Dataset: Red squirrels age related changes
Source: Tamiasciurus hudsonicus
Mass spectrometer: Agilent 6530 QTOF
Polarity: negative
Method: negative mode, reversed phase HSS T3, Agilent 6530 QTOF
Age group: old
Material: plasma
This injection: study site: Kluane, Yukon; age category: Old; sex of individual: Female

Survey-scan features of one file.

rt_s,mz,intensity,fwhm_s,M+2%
1237,257.820,1.4e3,40,-
1238,499.293,6.4e3,11,-
1238,566.278,1.2e3,14,-
1238,500.289,1.9e3,12,-
1239,426.135,6.6e3,4,-
1239,293.180,1.7e3,6,-
1239,471.245,1.2e3,19,-
1240,289.122,1.8e3,33,-
1240,136.893,1.4e3,3,-
1241,403.209,1.5e3,5,-
1241,371.201,1.2e3,5,-
1242,391.286,4.0e3,4,-
1242,315.198,1.4e3,5,-
1243,134.893,3.5e3,117,-
1243,233.861,1.5e3,30,-
1244,287.612,1.8e3,140,-
1244,405.084,1.7e3,9,-
1245,269.211,1.4e3,12,-
1246,309.207,3.2e3,8,-
1246,207.053,1.2e3,12,-
1248,373.223,5.3e3,5,-
1248,471.245,1.3e3,17,-
1248,315.197,2.0e3,5,-
1249,444.334,2.1e3,5,-
1250,257.213,1.5e3,3,-
1250,349.237,2.3e3,7,-
1251,253.180,2.7e3,4,-
1252,129.936,1.9e3,65,-
1253,429.210,1.4e3,5,-
1254,175.021,1.6e3,14,-
1254,365.231,1.2e3,5,-
1254,215.871,1.2e3,6,-
1255,136.894,1.5e3,4,-
1256,134.864,1.4e3,3,-
1257,385.204,3.7e3,5,-
1257,513.283,1.3e3,5,-
1258,421.179,1.3e3,5,-
1258,134.891,3.0e3,10,-
1259,329.234,3.4e3,4,-
1259,301.157,2.1e3,16,-
1259,173.926,2.0e3,65,-
1260,241.181,3.3e3,4,-
1261,144.923,5.6e3,105,-
1261,313.182,5.4e3,4,-
1261,313.238,3.4e3,7,-
1261,313.231,3.0e3,4,-
1261,453.285,2.9e3,5,-
1261,465.323,2.4e3,4,-
1261,102.956,2.3e3,102,-
1261,381.171,1.8e3,3,-
1263,190.928,1.2e3,25,-
1265,361.223,6.5e3,4,-
1265,377.253,2.1e3,4,-
1265,293.210,1.2e3,9,-
1266,473.276,3.1e3,4,-
1266,134.865,1.4e3,7,-
1266,379.251,2.5e3,5,-
1266,913.480,1.3e3,5,-
1267,417.229,2.9e3,4,-
1270,467.228,1.2e3,4,-
1271,295.229,1.2e3,4,-
1271,593.362,1.2e3,5,-
1271,295.226,1.2e3,5,-
1272,610.304,4.7e3,5,14
1273,297.205,1.2e3,2,-
1273,317.211,2.7e3,5,-
1274,269.212,4.6e3,11,-
1274,477.321,2.4e3,4,-
1275,305.183,1.5e3,5,-
1275,595.382,1.5e3,4,-
1275,376.224,1.9e3,6,-
1276,452.281,4.8e3,4,-
1276,488.258,4.2e3,4,38
1276,485.239,4.0e3,3,-
1276,584.357,3.6e3,4,10
1276,593.370,2.7e3,6,-
1276,475.189,1.7e3,4,-
1276,114.056,1.2e3,4,-
1277,507.201,1.2e3,4,-
1277,351.231,3.2e3,4,-
1277,383.241,2.0e3,4,-
1277,353.229,1.5e3,3,-
1278,307.190,2.4e3,5,-
1278,229.181,5.1e3,4,-
1278,387.311,2.0e3,3,-
1278,333.203,1.6e3,4,-
1279,267.152,2.0e3,4,-
1279,364.226,1.7e3,4,-
1280,415.314,1.8e3,4,-
1281,389.269,4.0e3,4,-
1281,160.841,1.4e3,16,-
1282,391.285,1.5e3,10,-
1282,329.234,1.3e3,3,-
1282,146.931,1.3e3,42,-
1283,333.136,2.0e3,16,-
1283,445.225,1.2e3,4,-
1284,512.301,5.4e3,4,-
1284,536.300,2.0e3,5,-
1284,311.220,1.3e3,6,-
1285,205.840,1.6e3,32,-
